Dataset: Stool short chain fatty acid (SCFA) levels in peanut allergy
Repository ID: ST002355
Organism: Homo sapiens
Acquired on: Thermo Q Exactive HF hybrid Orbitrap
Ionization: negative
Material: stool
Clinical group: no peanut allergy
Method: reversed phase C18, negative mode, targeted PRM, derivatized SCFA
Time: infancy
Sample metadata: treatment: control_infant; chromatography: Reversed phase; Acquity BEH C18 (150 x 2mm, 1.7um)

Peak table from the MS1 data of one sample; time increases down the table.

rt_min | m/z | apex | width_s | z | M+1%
4.42 | 227.9125 | 7.1e3 | 3 | - | -
4.42 | 294.8852 | 6.1e3 | 2 | - | -
4.42 | 181.0157 | 8.9e3 | 7 | - | -
4.42 | 272.8804 | 8.0e3 | 4 | - | -
4.43 | 242.8997 | 7.2e3 | 2 | - | -
4.43 | 266.9098 | 7.2e3 | 6 | - | -
4.43 | 384.8939 | 6.0e3 | 2 | - | -
4.43 | 438.8741 | 6.3e3 | 2 | - | -
4.44 | 181.9167 | 1.8e4 | 183 | - | -
4.44 | 190.0139 | 1.6e4 | 2 | - | -
4.44 | 169.8343 | 1.0e4 | 3 | - | -
4.44 | 244.8994 | 8.4e3 | 2 | - | -
4.44 | 464.8787 | 7.9e3 | 4 | - | -
4.44 | 373.9054 | 7.8e3 | 6 | - | -
4.44 | 433.8369 | 7.5e3 | 3 | - | -
4.44 | 173.1176 | 7.4e3 | 1 | - | -
4.44 | 282.8800 | 7.9e3 | 4 | - | -
4.45 | 171.0192 | 1.3e4 | 7 | - | -
4.45 | 168.8354 | 1.1e4 | 25 | - | -
4.45 | 357.8574 | 7.9e3 | 3 | - | -
4.45 | 223.9019 | 2.0e4 | 28 | - | -
4.45 | 310.8874 | 7.9e3 | 8 | - | -
4.45 | 250.9647 | 7.5e3 | 2 | - | -
4.45 | 195.9240 | 7.3e3 | 3 | - | -
4.45 | 180.9228 | 8.6e3 | 7 | - | -
4.45 | 323.9093 | 8.0e3 | 7 | - | -
4.45 | 221.8421 | 7.0e3 | 2 | - | -
4.45 | 284.9248 | 6.9e3 | 2 | - | -
4.45 | 369.8439 | 6.5e3 | 2 | - | -
4.45 | 335.8966 | 6.3e3 | 3 | - | -
4.46 | 365.8892 | 8.0e3 | 2 | - | -
4.46 | 179.9804 | 8.0e3 | 6 | - | -
4.46 | 310.1046 | 1.6e4 | 4 | - | -
4.46 | 298.9435 | 9.1e3 | 13 | - | -
4.46 | 156.9866 | 8.9e3 | 8 | - | -
4.46 | 168.9476 | 7.3e3 | 2 | - | -
4.46 | 317.8922 | 6.4e3 | 2 | - | -
4.46 | 319.8882 | 6.2e3 | 4 | - | -
4.47 | 160.9143 | 1.1e4 | 4 | - | -
4.47 | 192.8898 | 8.2e3 | 3 | - | -
4.47 | 172.9817 | 7.0e3 | 6 | - | -
4.47 | 421.8431 | 7.0e3 | 3 | - | -
4.47 | 202.9604 | 5.3e3 | 2 | - | -
4.47 | 314.8508 | 8.6e3 | 3 | - | -
4.47 | 216.8889 | 8.1e3 | 7 | - | -
4.47 | 244.8998 | 7.9e3 | 5 | - | -
4.47 | 332.9323 | 6.9e3 | 5 | - | -
4.48 | 171.8311 | 1.4e4 | 6 | - | -
4.48 | 312.0839 | 1.3e4 | 13 | - | -
4.48 | 200.1286 | 7.8e3 | 8 | - | -
4.48 | 172.8295 | 5.8e3 | 3 | - | -
4.48 | 187.0137 | 1.4e4 | 30 | - | -
4.48 | 186.8874 | 9.7e3 | 13 | - | -
4.48 | 316.8747 | 8.9e3 | 9 | - | -
4.48 | 299.8277 | 7.4e3 | 2 | - | -
4.48 | 273.8846 | 7.3e3 | 2 | - | -
4.48 | 220.9235 | 6.5e3 | 2 | - | -
4.48 | 423.8432 | 6.4e3 | 2 | - | -
4.48 | 274.9604 | 6.1e3 | 3 | - | -
4.49 | 168.9472 | 7.1e3 | 2 | - | -
4.49 | 282.8800 | 6.6e3 | 3 | - | -
4.50 | 186.8920 | 6.5e3 | 3 | - | -
4.50 | 160.9141 | 1.3e4 | 2 | - | -
4.50 | 256.8950 | 1.2e4 | 49 | - | -
4.50 | 213.8967 | 7.4e3 | 2 | - | -
4.50 | 289.8903 | 7.2e3 | 8 | - | -
4.50 | 234.9340 | 6.6e3 | 3 | - | -
4.50 | 231.0873 | 5.4e3 | 2 | - | -
4.51 | 295.1048 | 1.8e4 | 4 | - | -
4.51 | 237.8973 | 1.2e4 | 26 | - | -
4.51 | 210.9831 | 8.7e3 | 49 | - | -
4.51 | 226.8974 | 7.6e3 | 18 | - | -
4.51 | 195.9240 | 6.0e3 | 2 | - | -
4.51 | 365.8895 | 6.0e3 | 3 | - | -
4.51 | 286.9698 | 1.2e4 | 37 | - | -
4.51 | 210.9495 | 1.2e4 | 65 | - | -
4.51 | 211.9140 | 8.5e3 | 6 | - | -
4.51 | 393.8497 | 8.2e3 | 4 | - | -
4.51 | 358.8104 | 7.0e3 | 3 | - | -
4.51 | 194.9881 | 6.5e3 | 1 | - | -
4.51 | 216.8702 | 5.5e3 | 2 | - | -
4.52 | 235.8613 | 1.8e4 | 18 | - | -
4.52 | 191.9309 | 1.1e4 | 10 | - | -
4.52 | 489.1721 | 6.1e3 | 2 | - | -
4.52 | 259.0136 | 1.0e4 | 44 | - | -
4.52 | 200.9190 | 6.9e3 | 7 | - | -
4.53 | 171.8311 | 1.1e4 | 2 | - | -
4.53 | 175.0604 | 6.4e3 | 4 | - | -
4.53 | 201.9318 | 8.1e3 | 8 | - | -
4.53 | 238.8706 | 6.3e3 | 5 | - | -
4.53 | 159.0847 | 6.1e3 | 2 | - | -
4.53 | 182.9208 | 5.4e3 | 1 | - | -
4.53 | 298.8874 | 7.7e3 | 7 | - | -
4.53 | 223.9177 | 7.0e3 | 9 | - | -
4.53 | 236.9361 | 6.4e3 | 18 | - | -
4.54 | 190.0139 | 1.9e4 | 2 | - | -
4.54 | 187.0605 | 9.1e3 | 8 | - | -
4.54 | 160.9145 | 1.2e4 | 3 | - | -
4.54 | 356.9242 | 5.8e3 | 2 | - | -
4.55 | 266.0896 | 2.5e4 | 5 | - | -
4.55 | 442.8943 | 1.0e4 | 10 | - | -
4.55 | 433.8369 | 7.7e3 | 6 | - | -
4.55 | 327.8597 | 7.5e3 | 7 | - | -
4.55 | 154.0136 | 6.2e3 | 4 | - | -
4.55 | 236.7587 | 6.0e3 | 3 | - | -
4.55 | 273.8846 | 5.6e3 | 2 | - | -
4.55 | 287.9155 | 8.1e3 | 4 | - | -
4.55 | 168.9478 | 8.0e3 | 6 | - | -
4.55 | 314.8507 | 7.2e3 | 4 | - | -
4.55 | 367.9066 | 6.9e3 | 11 | - | -
4.55 | 325.9065 | 6.7e3 | 5 | - | -
4.55 | 306.8589 | 6.7e3 | 5 | - | -
4.55 | 335.8965 | 6.0e3 | 5 | - | -
4.56 | 171.8308 | 1.2e4 | 4 | - | -
4.56 | 200.9858 | 9.3e3 | 75 | - | -
4.56 | 292.8704 | 8.8e3 | 72 | - | -
4.56 | 246.9233 | 7.4e3 | 26 | - | -
4.56 | 344.8220 | 6.8e3 | 4 | - | -
4.56 | 172.8294 | 6.5e3 | 2 | - | -
4.56 | 219.0870 | 2.6e4 | 4 | - | -
4.56 | 168.9194 | 5.6e3 | 4 | - | -
4.57 | 353.8567 | 9.4e3 | 13 | - | -
4.57 | 204.9662 | 9.2e3 | 29 | - | -
4.57 | 192.8898 | 8.9e3 | 6 | - | -
4.57 | 185.9154 | 6.5e3 | 5 | - | -
4.57 | 261.9197 | 5.9e3 | 4 | - | -
4.58 | 180.9228 | 1.0e4 | 6 | - | -
4.58 | 394.1369 | 1.0e4 | 3 | - | -
4.58 | 234.9340 | 7.5e3 | 6 | - | -
4.59 | 244.9852 | 9.2e3 | 22 | - | -
4.59 | 206.8397 | 5.7e3 | 3 | - | -
4.59 | 172.9817 | 5.1e3 | 2 | - | -
4.59 | 235.9897 | 1.7e4 | 4 | - | -
4.59 | 171.8310 | 1.0e4 | 3 | - | -
4.59 | 208.9827 | 7.7e3 | 11 | - | -
4.59 | 492.8058 | 7.7e3 | 4 | - | -
4.59 | 276.9222 | 6.1e3 | 5 | - | -
4.60 | 174.9960 | 1.3e4 | 4 | - | -
4.60 | 160.9138 | 8.9e3 | 4 | - | -
4.60 | 282.9364 | 8.6e3 | 6 | - | -
4.60 | 387.8756 | 8.1e3 | 49 | - | -
4.60 | 216.8888 | 7.5e3 | 7 | - | -
4.60 | 168.9476 | 6.8e3 | 3 | - | -
4.60 | 282.8800 | 6.8e3 | 3 | - | -
4.60 | 228.9938 | 6.5e3 | 5 | - | -
4.60 | 275.9938 | 5.0e3 | 2 | - | -
4.60 | 353.8566 | 9.8e3 | 9 | - | -
4.60 | 172.9289 | 8.2e3 | 9 | - | -
4.60 | 181.9312 | 8.1e3 | 16 | - | -
4.60 | 391.8882 | 7.8e3 | 12 | - | -
4.60 | 183.9125 | 6.8e3 | 2 | - | -
4.60 | 182.9207 | 5.9e3 | 2 | - | -
4.60 | 238.8705 | 5.6e3 | 4 | - | -
4.61 | 169.0498 | 8.8e3 | 87 | - | -
4.61 | 164.0344 | 7.7e3 | 5 | - | -
4.61 | 287.9160 | 7.3e3 | 2 | - | -
4.61 | 218.9340 | 7.1e3 | 9 | - | -
4.61 | 222.9833 | 6.6e3 | 2 | - | -
4.61 | 319.8881 | 6.3e3 | 2 | - | -
4.61 | 314.8509 | 5.7e3 | 5 | - | -
4.61 | 293.0611 | 1.1e4 | 5 | - | -
4.61 | 242.8747 | 6.3e3 | 3 | - | -
4.61 | 236.7587 | 5.8e3 | 3 | - | -
4.61 | 237.9074 | 5.8e3 | 2 | - | -
4.62 | 172.8671 | 8.9e3 | 3 | - | -
4.62 | 224.8826 | 8.5e3 | 10 | - | -
4.62 | 172.8294 | 7.2e3 | 4 | - | -
4.63 | 156.9866 | 7.1e3 | 9 | - | -
4.63 | 282.8800 | 5.9e3 | 3 | - | -
4.63 | 175.0603 | 5.8e3 | 2 | - | -
4.63 | 335.8964 | 5.6e3 | 2 | - | -
4.63 | 281.8548 | 5.4e3 | 2 | - | -
4.64 | 200.9400 | 1.0e4 | 68 | - | -
4.64 | 191.9296 | 8.2e3 | 13 | - | -
4.64 | 189.8883 | 7.6e3 | 2 | - | -
4.64 | 201.9318 | 7.3e3 | 3 | - | -
4.64 | 213.9633 | 7.3e3 | 2 | - | -
4.64 | 266.9099 | 6.0e3 | 2 | - | -
4.64 | 176.8999 | 5.9e3 | 12 | - | -
4.64 | 194.9266 | 5.5e3 | 2 | - | -
4.64 | 216.0128 | 1.1e4 | 3 | - | -
4.64 | 160.9130 | 9.6e3 | 9 | - | -
4.64 | 187.0605 | 6.9e3 | 11 | - | -
4.64 | 200.9189 | 6.8e3 | 2 | - | -
4.64 | 171.9403 | 6.8e3 | 8 | - | -
4.65 | 310.1159 | 1.0e4 | 3 | - | -
4.65 | 384.8846 | 5.7e3 | 2 | - | -
4.65 | 247.8846 | 6.9e3 | 10 | - | -
4.65 | 243.9559 | 6.4e3 | 6 | - | -
4.65 | 223.9177 | 5.9e3 | 3 | - | -
4.65 | 310.8874 | 5.9e3 | 3 | - | -
4.65 | 395.9615 | 5.6e3 | 2 | - | -
4.65 | 168.9472 | 8.8e3 | 5 | - | -
4.65 | 184.8965 | 7.1e3 | 2 | - | -
4.65 | 327.8596 | 6.1e3 | 2 | - | -
4.66 | 171.8311 | 1.2e4 | 4 | - | -
4.66 | 199.0970 | 7.4e3 | 8 | - | -
4.66 | 180.8118 | 6.0e3 | 2 | - | -
4.66 | 185.0271 | 5.6e3 | 3 | - | -
4.66 | 228.9938 | 6.9e3 | 3 | - | -
